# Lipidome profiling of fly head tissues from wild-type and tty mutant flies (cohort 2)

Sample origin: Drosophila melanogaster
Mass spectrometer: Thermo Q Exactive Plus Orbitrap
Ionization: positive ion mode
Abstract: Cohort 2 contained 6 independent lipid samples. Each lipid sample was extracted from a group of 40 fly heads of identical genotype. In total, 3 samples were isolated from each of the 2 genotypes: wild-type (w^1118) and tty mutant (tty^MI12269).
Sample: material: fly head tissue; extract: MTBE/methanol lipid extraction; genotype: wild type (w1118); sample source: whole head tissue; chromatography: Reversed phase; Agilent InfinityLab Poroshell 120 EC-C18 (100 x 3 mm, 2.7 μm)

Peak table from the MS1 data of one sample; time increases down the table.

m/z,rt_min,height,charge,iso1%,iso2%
555.282,8.21,1.3e5,-,-,-
335.165,8.21,1.2e5,-,-,-
416.267,8.22,6.7e5,1,22,-
446.303,8.22,6.0e5,2,48,-
421.222,8.22,4.7e5,1,21,-
465.249,8.22,3.5e5,1,24,-
592.372,8.22,2.1e5,-,-,-
357.256,8.22,2.1e5,1,32,-
586.212,8.22,1.7e5,-,-,-
544.254,8.22,1.3e5,-,-,-
528.374,8.22,1.2e5,-,-,-
396.310,8.23,1.9e5,1,28,-
310.235,8.23,1.5e5,-,-,-
531.257,8.24,1.2e5,-,-,-
554.280,8.25,6.9e5,-,-,-
443.204,8.25,4.0e5,-,-,-
487.230,8.25,2.5e5,1,31,-
387.377,8.25,1.8e5,-,-,-
325.234,8.25,1.5e5,-,-,-
401.392,8.25,1.3e5,-,-,-
832.552,8.25,1.2e5,-,-,-
876.578,8.25,1.2e5,-,-,-
664.462,8.27,9.8e5,1,39,11
830.546,8.27,8.9e5,1,47,-
321.251,8.27,6.1e5,1,18,-
400.389,8.27,4.3e5,-,-,-
424.290,8.27,3.8e5,2,54,-
835.501,8.27,2.6e5,1,55,-
834.577,8.27,2.2e5,-,-,-
843.546,8.27,1.5e5,-,-,-
386.373,8.28,7.3e5,-,-,-
791.475,8.28,3.6e5,-,-,-
820.598,8.28,2.2e5,1,45,-
335.279,8.28,1.7e5,-,-,-
317.208,8.28,1.4e5,-,-,-
669.417,8.28,1.4e5,1,48,-
419.316,8.29,1.7e5,-,-,-
506.360,8.29,1.4e5,-,-,-
865.559,8.29,1.3e5,2,83,-
402.277,8.30,2.3e5,-,-,-
319.284,8.30,1.6e5,-,-,-
844.048,8.31,1.4e5,-,-,-
621.439,8.32,5.2e5,1,24,-
352.305,8.32,4.2e5,-,-,-
787.523,8.32,4.0e5,-,-,-
790.551,8.32,2.7e5,1,41,-
821.533,8.32,2.5e5,-,-,-
301.177,8.32,1.8e5,-,-,-
377.316,8.32,1.5e5,-,-,-
466.264,8.32,1.4e5,-,-,-
553.700,8.32,1.4e5,-,-,-
497.270,8.34,5.1e5,-,-,-
518.248,8.34,3.6e5,-,-,-
746.525,8.34,3.5e5,-,-,-
505.253,8.34,3.5e5,1,21,-
625.391,8.34,2.1e5,-,-,-
822.035,8.34,2.0e5,-,-,-
484.347,8.34,1.7e5,-,-,-
788.526,8.34,1.3e5,-,-,-
308.279,8.35,1.1e6,1,18,-
742.493,8.35,1.0e6,1,41,10
465.260,8.35,5.7e5,-,-,-
747.448,8.35,3.9e5,1,46,-
799.520,8.35,3.5e5,2,98,-
778.008,8.35,3.3e5,-,-,-
378.357,8.35,3.2e5,1,31,-
357.261,8.35,3.0e5,-,-,-
412.341,8.35,2.5e5,-,-,-
777.575,8.35,1.7e5,-,-,-
397.303,8.35,1.4e5,2,40,-
792.478,8.35,1.3e5,-,-,-
577.413,8.36,5.2e5,-,-,-
339.250,8.37,2.7e5,-,-,-
718.959,8.38,1.2e5,-,-,-
598.328,8.38,7.2e5,1,39,-
725.349,8.38,6.6e5,1,44,-
755.494,8.38,5.9e5,1,32,-
528.250,8.38,5.4e5,1,41,-
732.545,8.38,5.3e5,1,37,-
703.422,8.38,4.8e5,-,-,-
702.498,8.38,4.8e5,1,38,-
612.344,8.38,4.6e5,1,49,-
688.519,8.38,4.5e5,-,-,-
776.572,8.38,4.1e5,-,-,-
777.507,8.38,4.0e5,1,46,-
699.471,8.38,3.8e5,-,-,-
354.276,8.38,3.2e5,-,-,-
581.365,8.38,3.0e5,-,-,-
906.634,8.38,1.9e5,-,-,-
747.528,8.38,1.7e5,-,-,-
762.483,8.38,1.7e5,-,-,-
757.971,8.38,1.4e5,-,-,-
784.496,8.38,1.2e5,-,-,-
670.421,8.38,1.2e5,-,-,-
740.470,8.39,1.3e5,2,89,-
514.290,8.40,1.9e5,-,-,-
698.467,8.41,8.4e5,-,-,-
492.308,8.41,6.8e5,-,-,-
696.444,8.41,2.1e5,-,-,-
893.419,8.41,1.3e5,1,61,-
582.368,8.41,1.3e5,-,-,-
500.370,8.42,9.6e5,-,-,-
733.481,8.42,5.1e5,1,41,-
487.358,8.42,3.2e5,-,-,-
862.608,8.42,2.7e5,-,-,-
635.248,8.42,2.6e5,-,-,-
447.250,8.42,1.6e5,1,43,-
453.260,8.42,1.3e5,-,-,-
400.253,8.43,5.6e5,1,11,-
655.445,8.43,2.4e5,-,-,-
335.125,8.43,1.7e5,-,-,-
539.025,8.43,1.3e5,-,-,-
651.222,8.43,1.2e5,-,-,-
420.308,8.44,4.2e5,-,-,-
652.418,8.44,1.4e5,1,51,-
641.266,8.45,5.8e5,-,-,-
421.232,8.45,5.0e5,-,-,-
755.995,8.45,4.7e5,-,-,-
689.523,8.45,2.0e5,-,-,-
690.457,8.45,1.6e5,-,-,-
481.171,8.45,1.4e5,-,-,-
697.318,8.45,1.2e5,-,-,-
486.355,8.45,1.1e6,-,-,-
366.263,8.45,9.5e5,-,-,-
400.181,8.45,6.6e5,-,-,-
654.441,8.45,6.0e5,-,-,-
711.467,8.45,5.9e5,-,-,-
658.472,8.45,5.6e5,1,40,13
487.188,8.45,5.5e5,-,-,-
733.982,8.45,5.5e5,-,-,-
380.279,8.45,3.9e5,-,-,-
537.339,8.45,3.4e5,1,30,-
746.426,8.45,2.4e5,-,-,-
501.374,8.45,2.4e5,-,-,-
645.497,8.45,2.0e5,-,-,-
673.448,8.45,2.0e5,1,33,-
630.191,8.45,2.0e5,-,-,-
481.180,8.45,1.8e5,-,-,-
440.321,8.45,1.8e5,-,-,-
561.281,8.45,1.8e5,-,-,-
863.612,8.45,1.7e5,-,-,-
584.400,8.45,1.6e5,-,-,-
1118.576,8.45,1.4e5,-,-,-
660.400,8.45,1.4e5,-,-,-
674.431,8.45,1.4e5,2,110,-
704.426,8.45,1.3e5,-,-,-
769.491,8.45,1.3e5,-,-,-
480.308,8.46,2.7e5,1,30,-
578.416,8.46,1.2e5,-,-,-
302.144,8.48,5.5e5,-,-,-
401.175,8.48,2.3e5,-,-,-
313.143,8.48,2.0e5,-,-,-
818.582,8.49,5.5e5,1,53,-
407.282,8.49,5.5e5,-,-,-
493.312,8.49,5.2e5,1,32,-
644.493,8.49,5.2e5,-,-,-
689.454,8.49,4.9e5,2,87,-
711.969,8.49,4.7e5,-,-,-
435.314,8.49,4.3e5,-,-,-
560.229,8.49,4.2e5,-,-,-
466.210,8.49,4.0e5,1,21,-
659.396,8.49,4.0e5,-,-,-
326.377,8.49,3.8e5,-,-,-
661.355,8.49,3.7e5,1,41,-
629.422,8.49,3.6e5,1,63,-
338.276,8.49,3.1e5,-,-,-
464.348,8.49,3.1e5,-,-,-
368.292,8.49,2.6e5,-,-,-
392.263,8.49,2.6e5,-,-,-
406.189,8.49,2.4e5,-,-,-
393.308,8.49,2.0e5,-,-,-
718.457,8.49,1.9e5,-,-,-
324.216,8.49,1.9e5,-,-,-
576.201,8.49,1.8e5,-,-,-
765.399,8.49,1.8e5,-,-,-
738.462,8.49,1.6e5,1,68,-
630.405,8.49,1.5e5,-,-,-
725.465,8.49,1.5e5,-,-,-
349.180,8.49,1.4e5,-,-,-
360.289,8.49,1.3e5,-,-,-
614.446,8.50,5.5e5,1,35,-
489.361,8.50,3.2e5,-,-,-
317.114,8.50,2.3e5,-,-,-
471.271,8.50,2.0e5,-,-,-
712.471,8.50,1.8e5,-,-,-
691.932,8.50,1.5e5,-,-,-
560.238,8.50,1.2e5,-,-,-
588.228,8.51,1.7e5,-,-,-
652.418,8.51,1.4e5,-,-,-
416.336,8.51,1.4e5,-,-,-
616.335,8.51,1.3e5,-,-,-
488.192,8.51,1.2e5,-,-,-
339.157,8.51,5.7e5,-,-,-
567.249,8.51,2.4e5,-,-,-
642.270,8.51,2.3e5,-,-,-
540.373,8.51,2.2e5,-,-,-
696.946,8.51,1.3e5,2,82,-
1043.556,8.51,1.2e5,1,92,-
645.428,8.52,4.6e5,2,72,-
610.415,8.52,3.4e5,-,-,-
330.336,8.52,2.6e5,-,-,-
367.267,8.52,2.6e5,-,-,-
389.111,8.52,2.5e5,1,23,-
420.295,8.52,2.2e5,-,-,-
371.326,8.52,1.7e5,-,-,-
759.391,8.52,1.7e5,-,-,-
421.160,8.52,1.6e5,-,-,-
420.270,8.52,1.5e5,-,-,-
781.446,8.52,1.4e5,-,-,-
364.229,8.52,1.3e5,-,-,-
600.467,8.53,5.8e5,-,-,-
450.261,8.53,5.6e5,-,-,-
667.441,8.53,4.5e5,2,73,-
433.234,8.53,2.3e5,-,-,-
311.219,8.53,1.5e5,-,-,-
418.308,8.53,1.2e5,2,69,-
566.246,8.54,6.8e5,-,-,-
344.225,8.54,1.7e5,-,-,-
545.329,8.54,1.7e5,-,-,-
340.160,8.54,1.3e5,-,-,-
532.271,8.55,1.3e5,-,-,-
681.439,8.56,1.9e5,2,48,-
601.470,8.56,1.7e5,-,-,-
438.261,8.56,1.4e5,-,-,-
775.559,8.57,3.7e5,-,-,-
615.370,8.57,2.8e5,-,-,-
483.418,8.57,2.6e5,-,-,-
336.274,8.57,1.3e5,-,-,-
497.434,8.57,1.2e5,-,-,-
553.250,8.57,1.3e5,-,-,-
703.452,8.57,1.2e5,-,-,-
611.418,8.58,1.4e5,-,-,-
411.093,8.58,1.3e5,-,-,-
491.276,8.59,1.0e6,1,32,-
444.331,8.59,8.6e5,1,28,-
774.556,8.59,8.5e5,-,-,-
570.420,8.59,7.1e5,-,-,-
531.268,8.59,6.8e5,-,-,-
556.441,8.59,5.3e5,-,-,-
623.415,8.59,3.4e5,2,83,-
526.313,8.59,3.4e5,-,-,-
438.357,8.59,2.7e5,1,36,-
501.302,8.59,2.6e5,-,-,-
510.282,8.59,2.4e5,-,-,-
386.326,8.59,2.2e5,-,-,-
473.265,8.59,2.0e5,-,-,-
566.389,8.59,2.0e5,-,-,-
575.375,8.59,1.8e5,-,-,-
440.336,8.59,1.7e5,-,-,-
473.308,8.59,1.6e5,-,-,-
451.264,8.59,1.5e5,-,-,-
608.392,8.59,1.4e5,-,-,-
561.232,8.59,1.3e5,-,-,-
450.290,8.59,1.3e5,-,-,-
387.329,8.61,2.2e5,-,-,-
506.264,8.62,3.9e5,-,-,-
496.347,8.62,1.7e5,1,34,-
469.402,8.62,1.6e5,-,-,-
526.394,8.63,8.8e5,1,29,-
449.286,8.63,4.5e5,-,-,-
409.234,8.63,3.6e5,-,-,-
557.444,8.63,2.0e5,-,-,-
571.344,8.63,1.9e5,-,-,-
556.405,8.63,1.2e5,-,-,-
601.904,8.64,1.8e5,-,-,-
319.224,8.65,2.9e5,-,-,-
531.349,8.65,2.2e5,-,-,-
732.534,8.65,1.3e5,-,-,-
595.284,8.66,9.3e5,-,-,-
574.306,8.66,7.8e5,-,-,-
457.276,8.66,3.1e5,1,25,-
419.274,8.66,2.8e5,-,-,-
429.282,8.66,2.1e5,-,-,-
579.389,8.66,2.0e5,2,53,-
391.224,8.66,2.0e5,-,-,-
527.317,8.66,1.8e5,-,-,-
383.272,8.66,1.7e5,-,-,-
431.216,8.66,1.5e5,-,-,-
391.331,8.66,1.3e5,-,-,-
470.225,8.66,1.2e5,-,-,-
691.459,8.66,1.2e5,-,-,-
452.321,8.67,2.6e5,-,-,-
408.250,8.67,1.4e5,-,-,-
332.315,8.67,1.3e5,-,-,-
596.288,8.70,2.7e5,-,-,-
341.352,8.70,1.9e5,-,-,-
482.368,8.70,1.1e6,1,29,-
359.272,8.70,7.7e5,-,-,-
487.324,8.70,5.6e5,-,-,-
512.415,8.70,5.2e5,1,36,-
405.260,8.70,4.0e5,-,-,-
400.305,8.70,3.6e5,1,32,-
385.255,8.70,2.1e5,-,-,-
557.298,8.70,1.5e5,-,-,-
575.308,8.70,1.4e5,-,-,-
617.267,8.71,2.0e5,-,-,-
557.376,8.71,1.5e5,-,-,-
570.384,8.71,1.5e5,-,-,-
381.254,8.71,1.4e5,-,-,-
571.416,8.72,4.2e5,-,-,-
556.279,8.74,5.1e5,1,29,11
446.324,8.74,4.4e5,-,-,-
327.336,8.74,4.4e5,-,-,-
601.402,8.74,2.5e5,-,-,-
341.229,8.74,2.5e5,-,-,-
311.257,8.75,1.0e6,1,23,-
556.295,8.75,7.3e5,-,-,-
468.389,8.75,4.6e5,1,40,-
335.257,8.75,4.4e5,-,-,-
413.250,8.75,3.5e5,1,28,-
379.206,8.75,3.0e5,-,-,-
392.339,8.75,2.2e5,-,-,-
360.275,8.75,2.0e5,-,-,-
402.357,8.75,2.0e5,-,-,-
901.530,8.75,1.7e5,1,58,-
408.295,8.75,1.4e5,-,-,-
442.352,8.75,1.3e5,-,-,-
903.545,8.75,1.2e5,1,71,-
430.316,8.75,1.2e5,-,-,-
656.318,8.76,2.6e5,-,-,-
572.420,8.76,1.8e5,-,-,-
521.243,8.76,2.8e5,-,-,-
439.346,8.76,2.6e5,-,-,-
356.279,8.76,2.3e5,-,-,-
542.312,8.77,5.0e5,-,-,-
973.527,8.77,2.2e5,1,56,-
394.328,8.77,1.8e5,-,-,-
504.273,8.78,2.7e5,2,61,-
409.288,8.78,2.3e5,-,-,-
530.195,8.78,2.0e5,-,-,-
339.231,8.78,1.2e5,-,-,-
577.316,8.78,1.2e5,-,-,-
314.276,8.78,1.2e5,-,-,-
443.297,8.79,1.0e6,-,-,-
991.574,8.79,8.3e5,-,-,-
655.315,8.79,7.1e5,-,-,-
574.244,8.79,3.5e5,-,-,-
369.224,8.79,2.5e5,-,-,-
548.370,8.79,2.4e5,2,44,-
1033.621,8.79,2.3e5,1,57,-
590.425,8.79,1.9e5,-,-,-
602.243,8.79,1.8e5,-,-,-
500.287,8.79,1.8e5,-,-,-
554.388,8.79,1.6e5,-,-,-
447.327,8.79,1.6e5,-,-,-
322.295,8.79,1.5e5,-,-,-
513.350,8.79,1.4e5,-,-,-
677.297,8.79,1.3e5,-,-,-
1009.621,8.80,8.6e5,-,-,-
969.593,8.80,4.5e5,-,-,-
987.639,8.80,2.9e5,-,-,-
596.226,8.80,2.0e5,-,-,-
601.283,8.80,1.6e5,-,-,-
372.346,8.80,1.5e5,-,-,-
876.519,8.80,1.5e5,-,-,-
526.859,8.80,1.4e5,-,-,-
577.396,8.80,1.4e5,-,-,-
637.274,8.80,1.2e5,-,-,-
520.240,8.81,8.7e5,-,-,-
592.291,8.81,5.1e5,1,32,-
507.268,8.81,3.2e5,-,-,-
630.245,8.81,1.4e5,-,-,-
1013.556,8.81,1.4e5,1,53,-
674.294,8.81,1.3e5,-,-,-
458.266,8.82,2.9e5,1,40,-
680.311,8.82,2.3e5,-,-,-
763.465,8.82,1.4e5,-,-,-
516.807,8.82,1.3e5,-,-,-
608.263,8.82,1.2e5,-,-,-
467.277,8.83,7.8e5,1,28,-
992.578,8.83,4.5e5,-,-,-
1010.624,8.83,4.1e5,-,-,-
356.246,8.83,4.0e5,-,-,-
526.358,8.83,2.7e5,-,-,-
672.341,8.83,2.3e5,-,-,-
970.596,8.83,2.3e5,1,53,-
449.266,8.83,2.0e5,1,43,-
953.551,8.83,1.7e5,-,-,-
499.285,8.83,5.2e5,-,-,-
412.341,8.83,4.9e5,-,-,-
360.362,8.83,4.5e5,1,25,-
500.264,8.83,3.9e5,-,-,-
367.245,8.83,3.6e5,-,-,-
414.357,8.83,3.4e5,1,35,-
576.313,8.83,3.2e5,-,-,-
553.372,8.83,3.1e5,-,-,-
601.324,8.83,2.7e5,-,-,-
558.267,8.83,2.5e5,-,-,-
603.407,8.83,2.3e5,-,-,-
514.224,8.83,2.3e5,-,-,-
647.433,8.83,2.1e5,-,-,-
356.352,8.83,2.1e5,-,-,-
1074.587,8.83,1.8e5,-,-,-
620.403,8.83,1.6e5,-,-,-
552.376,8.83,1.5e5,-,-,-
1096.569,8.83,1.3e5,-,-,-
622.303,8.84,4.7e5,-,-,-
514.232,8.84,3.8e5,-,-,-
337.321,8.84,1.8e5,-,-,-
439.317,8.84,1.7e5,-,-,-
